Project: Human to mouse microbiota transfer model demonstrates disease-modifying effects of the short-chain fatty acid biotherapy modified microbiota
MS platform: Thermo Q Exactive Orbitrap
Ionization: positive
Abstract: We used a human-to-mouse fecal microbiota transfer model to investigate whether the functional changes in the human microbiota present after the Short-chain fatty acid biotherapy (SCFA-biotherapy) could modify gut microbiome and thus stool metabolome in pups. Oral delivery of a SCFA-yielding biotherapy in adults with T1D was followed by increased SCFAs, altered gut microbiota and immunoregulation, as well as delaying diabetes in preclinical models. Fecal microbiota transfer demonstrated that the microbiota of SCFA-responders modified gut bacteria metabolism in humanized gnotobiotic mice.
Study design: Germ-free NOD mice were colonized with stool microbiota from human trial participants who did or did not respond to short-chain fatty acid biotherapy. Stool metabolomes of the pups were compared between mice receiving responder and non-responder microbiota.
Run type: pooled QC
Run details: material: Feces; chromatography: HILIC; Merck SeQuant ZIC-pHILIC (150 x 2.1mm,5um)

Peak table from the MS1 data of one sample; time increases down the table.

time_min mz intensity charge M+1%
3.98 626.843 6.1e5 - -
3.98 538.521 5.8e5 - -
3.99 89.441 8.7e5 - -
3.99 799.673 7.0e5 - -
3.99 152.100 5.8e5 - -
3.99 90.291 4.6e5 - -
4.01 686.570 9.8e5 - -
4.01 158.154 9.2e5 - -
4.02 623.196 1.0e6 - -
4.02 784.509 7.8e5 - -
4.04 453.846 1.1e6 - -
4.04 87.287 8.4e5 - -
4.04 751.548 7.6e5 - -
4.05 520.341 1.4e6 - -
4.05 480.346 1.4e6 - -
4.05 661.562 9.2e5 - -
4.05 86.066 7.2e5 - -
4.05 387.250 7.2e5 - -
4.05 801.686 6.3e5 - -
4.05 733.617 5.3e5 - -
4.05 178.087 4.7e5 - -
4.07 525.376 1.3e6 - -
4.07 211.169 6.4e5 - -
4.07 839.633 5.9e5 - -
4.07 87.063 5.2e5 - -
4.08 214.181 1.1e6 - -
4.08 86.952 1.1e6 - -
4.08 524.300 7.3e5 - -
4.08 152.071 7.1e5 - -
4.08 210.113 6.0e5 - -
4.10 194.082 1.4e6 - -
4.10 200.165 1.0e6 - -
4.10 608.526 9.3e5 - -
4.11 480.311 8.1e5 - -
4.11 207.126 7.4e5 - -
4.11 817.648 7.0e5 - -
4.11 447.384 6.7e5 - -
4.13 760.356 9.6e5 - -
4.13 87.847 7.2e5 - -
4.13 778.582 7.1e5 - -
